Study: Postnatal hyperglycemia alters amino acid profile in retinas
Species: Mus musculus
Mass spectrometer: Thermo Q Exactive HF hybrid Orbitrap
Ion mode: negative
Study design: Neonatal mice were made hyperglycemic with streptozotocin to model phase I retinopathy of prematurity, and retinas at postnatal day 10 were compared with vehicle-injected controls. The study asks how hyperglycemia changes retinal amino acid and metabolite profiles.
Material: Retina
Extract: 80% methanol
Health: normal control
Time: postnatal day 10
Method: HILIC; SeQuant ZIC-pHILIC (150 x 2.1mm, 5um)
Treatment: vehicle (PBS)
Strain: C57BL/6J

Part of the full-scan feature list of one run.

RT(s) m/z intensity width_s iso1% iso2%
70 178.0974 1.3e4 19 - -
70 276.0997 1.3e4 52 - -
70 271.1307 1.2e4 19 - -
70 248.1146 1.2e4 26 - -
70 239.0679 1.2e4 26 - -
70 265.1201 1.1e4 7 - -
70 261.1100 1.1e4 24 - -
74 121.0282 4.5e4 7 - -
74 312.0106 3.0e4 90 - -
74 320.8949 2.9e4 117 - -
74 360.8877 1.4e4 123 - -
74 116.9583 1.3e4 126 - -
74 398.8721 1.2e4 16 - -
74 196.8657 1.2e4 36 - -
75 106.0590 9.2e4 14 9 -
75 252.0997 5.2e4 152 - -
75 334.8957 4.4e4 127 - -
75 206.0674 2.4e4 103 - -
75 83.0431 1.3e4 45 - -
78 272.0182 2.8e4 129 - -
79 94.9626 1.6e4 91 - -
84 156.9419 1.5e4 129 - -
85 298.9130 3.5e4 118 - -
85 220.9354 2.8e4 111 - -
85 258.9205 2.7e4 114 - -
85 140.9769 2.6e4 11 - -
85 268.9239 2.5e4 127 - -
85 183.0513 1.7e4 36 - -
85 222.8575 1.7e4 15 - -
85 194.8675 1.3e4 136 - -
85 129.0181 1.2e4 104 - -
88 187.0726 5.3e4 103 - -
88 218.1039 3.9e4 46 - -
88 143.0351 3.5e4 8 - -
88 147.0301 2.8e4 23 - -
88 187.0979 2.4e4 11 - -
88 269.1152 2.2e4 73 - -
88 176.0647 1.8e4 34 - -
88 148.0868 1.3e4 41 - -
88 217.1085 1.2e4 50 - -
89 119.0350 4.7e4 87 - -
89 208.0619 1.1e4 6 - -
89 132.0300 1.1e4 30 - -
91 107.0149 3.1e4 34 - -
91 94.9629 1.4e4 10 - -
93 106.0994 1.5e4 34 - -
95 281.1150 1.3e4 50 - -
97 184.9669 6.6e4 42 - -
97 91.0387 1.9e4 33 - -
102 137.0708 2.2e4 187 - -
103 206.9489 2.7e4 25 - -
103 248.9726 1.6e4 174 - -
104 121.0282 4.4e4 9 - -
104 206.0459 3.7e4 130 - -
104 234.9316 1.3e4 96 - -
104 217.0915 1.3e4 122 - -
106 106.0591 9.4e4 7 - -
106 173.9564 2.1e4 128 - -
106 139.9743 1.4e4 88 - -
106 205.1085 1.3e4 97 - -
106 305.1264 1.1e4 26 - -
110 84.0191 9.8e4 114 - -
110 67.0289 2.6e4 16 - -
110 91.0387 2.0e4 15 - -
110 222.8615 1.8e4 13 - -
110 135.0187 1.2e4 22 - -
112 106.0199 9.2e4 14 - -
112 244.9051 2.3e4 129 - -
112 178.0804 2.2e4 95 - -
112 203.0564 1.8e4 90 - -
112 156.9538 1.7e4 121 - -
112 131.0602 1.5e4 37 - -
112 232.1195 1.4e4 25 - -
112 190.0611 1.2e4 18 - -
112 132.0301 1.2e4 15 - -
112 141.9225 1.2e4 38 - -
119 179.0564 2.1e4 62 - -
119 91.0055 1.4e4 15 - -
120 148.0616 7.0e4 105 - -
120 120.0191 4.3e4 31 - -
120 119.0350 3.4e4 5 - -
120 143.0351 3.3e4 15 - -
120 147.0300 3.2e4 20 - -
120 226.0727 2.8e4 12 - -
120 214.1089 2.5e4 15 - -
120 245.1149 1.9e4 100 - -
120 141.0195 1.9e4 23 - -
120 253.0838 1.8e4 11 - -
120 230.0675 1.7e4 12 - -
120 219.0990 1.5e4 90 - -
120 170.0712 1.5e4 29 - -
120 195.0665 1.4e4 15 - -
120 150.0490 1.4e4 111 - -
120 144.0429 1.3e4 25 - -
120 244.0833 1.2e4 42 - -
120 244.0945 1.2e4 27 - -
120 96.0191 1.2e4 38 - -
120 259.0943 1.1e4 42 - -
120 271.1308 1.1e4 41 - -
122 232.9239 2.1e4 118 - -
122 336.8980 1.3e4 116 - -
123 106.0201 7.8e4 12 - -
123 276.9311 2.2e4 118 - -
123 94.9627 1.5e4 12 - -
124 145.9823 2.1e4 22 - -
124 91.0387 1.3e4 15 - -
126 166.0974 1.2e4 23 - -
127 107.0551 3.4e4 62 - -
129 94.9960 1.5e4 28 - -
130 154.9461 3.0e4 128 - -
131 400.8675 2.6e4 88 - -
131 90.9702 2.6e4 104 - -
131 194.9388 2.4e4 128 - -
131 206.9490 2.4e4 4 - -
131 235.9528 2.1e4 45 - -
131 174.9536 1.6e4 73 - -
131 222.8646 1.4e4 24 - -
131 377.9824 1.3e4 88 - -
132 107.0147 2.5e4 11 - -
132 134.9718 2.4e4 128 - -
134 143.0350 1.6e4 7 - -
135 170.9957 2.8e4 135 - -
139 121.0281 4.0e4 7 - -
139 191.0186 2.0e4 38 - -
142 93.0176 3.8e4 14 - -
142 107.0551 3.1e4 42 - -
142 906.5295 2.0e4 16 66 -
142 838.5611 1.3e4 7 - -
143 810.5300 3.8e4 20 48 -
143 788.5454 2.0e4 14 - -
143 908.5439 1.4e4 7 - -
145 404.7605 1.7e4 13 - -
145 221.1035 1.2e4 61 - -
146 416.7603 7.8e4 16 44 -
146 438.7448 2.3e4 16 88 -
146 882.5290 1.6e4 9 - -
148 746.5138 1.1e5 18 70 -
148 766.5403 9.8e4 15 43 -
148 223.0276 6.5e4 16 - -
148 878.4985 6.4e4 19 58 -
148 788.5242 5.8e4 17 52 -
148 772.5293 5.6e4 18 46 -
148 857.5190 5.4e4 18 49 -
148 870.5873 5.3e4 23 51 -
148 240.0585 4.9e4 12 - -
148 883.5350 4.5e4 19 54 -
148 774.5454 4.5e4 19 68 -
148 846.5871 4.1e4 25 - -
148 722.5133 3.8e4 20 45 -
148 836.5372 3.5e4 19 - -
148 938.5568 3.2e4 16 - -
148 314.0773 3.0e4 19 - -
148 166.0393 2.6e4 15 - -
148 750.5450 2.3e4 23 - -
148 256.0948 2.3e4 12 - -
148 315.0750 2.1e4 17 - -
148 536.5044 2.0e4 12 - -
148 744.5551 1.7e4 27 - -
148 892.5715 1.6e4 12 - -
148 238.1079 1.4e4 67 - -
148 760.5138 1.4e4 12 - -
148 832.5137 1.3e4 16 - -
148 381.2465 1.3e4 9 - -
148 127.0752 1.1e4 96 - -
150 894.5875 7.0e4 19 59 -
150 818.5559 6.2e4 20 - -
150 311.0689 6.1e4 17 - -
150 401.1998 5.5e4 12 26 -
150 848.6032 4.5e4 25 63 -
150 353.2157 4.2e4 14 - -
150 767.5251 3.7e4 22 - -
150 143.0352 3.7e4 39 - -
150 367.2308 3.6e4 12 - -
150 834.5077 3.4e4 17 71 -
150 716.5241 2.7e4 23 44 -
150 125.8978 2.6e4 50 - -
150 738.5090 2.4e4 12 - -
150 149.0084 2.4e4 10 - -
150 742.5401 2.3e4 20 58 -
150 147.0301 2.1e4 34 - -
150 564.5360 1.9e4 10 - -
150 285.1338 1.9e4 53 - -
150 228.0995 1.8e4 23 - -
150 394.7653 1.3e4 16 - -
150 700.5290 1.3e4 14 - -
151 842.5557 7.6e4 22 55 27
151 183.0104 3.8e4 14 - -
151 279.1631 3.0e4 12 - -
151 239.1394 2.6e4 139 - -
151 301.2532 2.4e4 19 - -
151 305.2482 2.3e4 14 - -
151 329.2482 2.1e4 11 - -
151 91.0051 1.9e4 54 - -
151 127.8960 1.4e4 67 - -
153 359.1531 9.6e4 14 23 -
153 339.2322 7.4e4 14 22 -
153 250.1443 7.3e4 12 - -
153 116.9332 6.3e4 191 - -
153 311.2691 6.2e4 11 - -
153 354.3374 5.1e4 14 - -
